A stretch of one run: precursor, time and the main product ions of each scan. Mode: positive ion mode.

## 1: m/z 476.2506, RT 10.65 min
155.0702=100; 200.2402=60; 433.2072=55; 434.2102=22; 173.0810=21
217.1068=18; 201.2439=17; 111.0456=14; 389.1881=10; 156.0753=4
83.0502=4; 335.1519=3; 199.0983=3; 103.0765=3; 352.8931=3
261.1357=3

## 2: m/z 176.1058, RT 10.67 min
135.0790=100; 176.1056=62; 134.0712=52; 82.0531=30; 95.0608=19
94.0530=14; 136.0854=11; 108.0685=9; 161.0819=8; 93.0451=7
153.0894=7; 136.0740=6; 120.0557=6; 122.0713=5; 110.0715=4
137.0819=4; 149.0820=4; 83.0609=4; 109.0767=3; 97.0765=3
148.0866=3

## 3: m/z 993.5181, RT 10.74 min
103.0757=100; 147.1015=18; 89.0603=11; 95.0174=7; 147.0491=7
104.0802=6; 133.0863=6; 87.0446=5; 225.0426=5; 91.0588=3

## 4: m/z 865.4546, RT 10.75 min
103.0757=100; 147.1034=20; 89.0611=10; 95.0164=9; 147.0471=9
225.0466=6; 104.0792=5; 299.0613=5; 87.0453=5; 133.0876=5
91.0578=4; 145.0697=3

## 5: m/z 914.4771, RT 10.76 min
103.0757=100; 147.1016=20; 89.0601=11; 95.0164=8; 104.0801=6
147.0474=6; 225.0466=6; 91.0587=6; 133.0876=6; 299.0668=5

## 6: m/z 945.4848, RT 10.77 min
103.0757=100; 147.1035=19; 89.0612=10; 95.0165=8; 945.4709=7
147.0491=6; 133.0876=6; 104.0802=5; 225.0465=5; 87.0453=4

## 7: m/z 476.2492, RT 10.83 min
200.2371=100; 433.2068=56; 155.0723=51; 201.2404=28; 90.9780=20
217.1094=15; 434.2155=11; 173.0827=6; 184.8905=4; 130.1596=4
90.9730=4; 111.0454=4; 83.0503=3; 316.0082=3; 158.9668=3
100.0016=3; 305.8163=3; 122.8515=3

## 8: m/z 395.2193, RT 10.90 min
331.1774=100; 189.0055=89; 349.1943=74; 174.9923=70; 173.0110=55
330.8199=43; 116.9720=43; 177.0083=41; 332.8209=40; 158.9949=36
130.1590=32; 203.0213=32; 313.1720=29; 333.1797=27; 351.1908=27
367.2062=27; 116.9860=26; 261.8982=23; 350.1975=23; 332.1868=23
176.9881=23; 187.0293=21; 170.9973=20; 115.9656=19; 131.0018=19
350.7873=19; 191.0237=18; 175.0073=18; 191.0042=17; 145.0170=15
185.0123=15; 199.0285=10; 209.0851=10; 334.8151=9; 167.0387=9
157.0172=8

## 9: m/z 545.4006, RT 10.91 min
200.2371=100; 270.3150=35; 201.2403=15; 271.3187=9

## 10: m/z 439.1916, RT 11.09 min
439.1930=100; 232.9313=12; 84.9608=7; 411.8563=3; 250.9405=3
214.9173=3; 351.9008=3; 250.1611=3; 200.2236=3; 264.8766=3
172.9388=3; 92.8794=2; 173.8608=2; 96.0866=2

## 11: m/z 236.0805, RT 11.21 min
213.9224=100; 236.0803=73; 155.0723=52; 183.9119=25; 163.0277=25
214.0852=23; 201.9224=23; 203.9383=21; 169.9328=19; 231.9332=17
113.9640=12; 173.0832=11; 193.1002=10; 219.9370=10; 84.9610=10
111.0459=8; 214.9272=8; 156.0757=8; 159.0691=8; 181.0651=7
181.0410=7; 119.0030=7; 172.9801=6; 185.9305=6; 155.9762=5
229.0757=4; 131.9754=4; 124.0477=3; 226.8964=3; 145.0189=3
208.8855=3

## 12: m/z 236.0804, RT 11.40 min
213.9225=100; 236.0804=38; 201.9225=32; 183.9122=27; 155.0702=25
203.9380=18; 169.9328=18; 231.9331=15; 163.0276=14; 219.9337=11
214.0888=10; 173.0836=9; 193.0998=8; 214.9262=7; 226.8968=6
111.0456=6; 113.9653=6; 185.9298=4

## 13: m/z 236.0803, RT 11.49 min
213.9224=100; 236.0803=31; 201.9224=26; 155.0701=24; 183.9117=23
203.9381=20; 231.9326=16; 169.9327=13; 219.9330=12; 163.0278=10
214.0863=8; 193.1001=7; 214.9263=6; 185.9305=6; 111.0456=5
156.0757=4; 84.9611=4; 173.0834=4; 124.0471=3

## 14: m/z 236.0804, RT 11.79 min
213.9224=100; 236.0800=24; 201.9224=23; 155.0700=22; 183.9147=21
231.9367=18; 203.9382=17; 169.9326=15; 163.0276=12; 219.9365=10
214.9269=8; 173.0832=6; 193.1003=5; 214.0891=5; 185.9301=5
111.0456=4; 84.9607=3

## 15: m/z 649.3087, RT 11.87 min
155.0701=100; 173.0831=28; 217.1100=23; 649.3135=12; 590.6329=7
127.0764=6; 522.8745=6; 270.1583=6; 111.0455=5; 274.0947=5

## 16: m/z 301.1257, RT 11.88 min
301.1255=100; 251.8896=16; 254.8504=6; 224.9014=6; 277.8667=5
90.9864=4; 155.0711=3; 295.9003=3; 173.0137=3; 111.0690=3
84.9604=3; 185.8525=3

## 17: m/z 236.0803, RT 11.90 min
213.9224=100; 236.0800=34; 201.9225=26; 155.0701=26; 183.9119=25
203.9380=18; 169.9350=17; 231.9326=15; 163.0275=12; 219.9336=10
214.9220=9; 214.0854=7; 185.9303=5; 173.0831=5; 84.9609=5
193.0999=4; 159.0687=4; 181.0646=4; 111.0456=4; 177.0567=4

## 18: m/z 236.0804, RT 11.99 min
213.9224=100; 236.0842=36; 201.9256=29; 155.0701=28; 183.9118=23
203.9383=19; 231.9332=18; 163.0299=16; 169.9328=16; 214.0854=12
219.9331=10; 185.9305=6; 214.9265=6; 84.9610=5; 193.1001=5
173.0832=5; 217.1102=4; 111.0456=4; 177.0566=4; 181.0403=4
181.0639=3

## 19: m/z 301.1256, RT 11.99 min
301.1251=100; 254.8510=4; 277.8694=4; 251.8890=3; 204.2391=3
176.9032=3; 84.9608=3; 107.0498=3; 244.0247=3

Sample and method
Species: Homo sapiens
MS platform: Q Exactive
Study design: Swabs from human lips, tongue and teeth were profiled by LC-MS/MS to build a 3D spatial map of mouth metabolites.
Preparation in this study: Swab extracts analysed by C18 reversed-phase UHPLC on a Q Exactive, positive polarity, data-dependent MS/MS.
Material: mouth swab
Method: C18 RP-UHPLC, Q Exactive, positive mode
Project: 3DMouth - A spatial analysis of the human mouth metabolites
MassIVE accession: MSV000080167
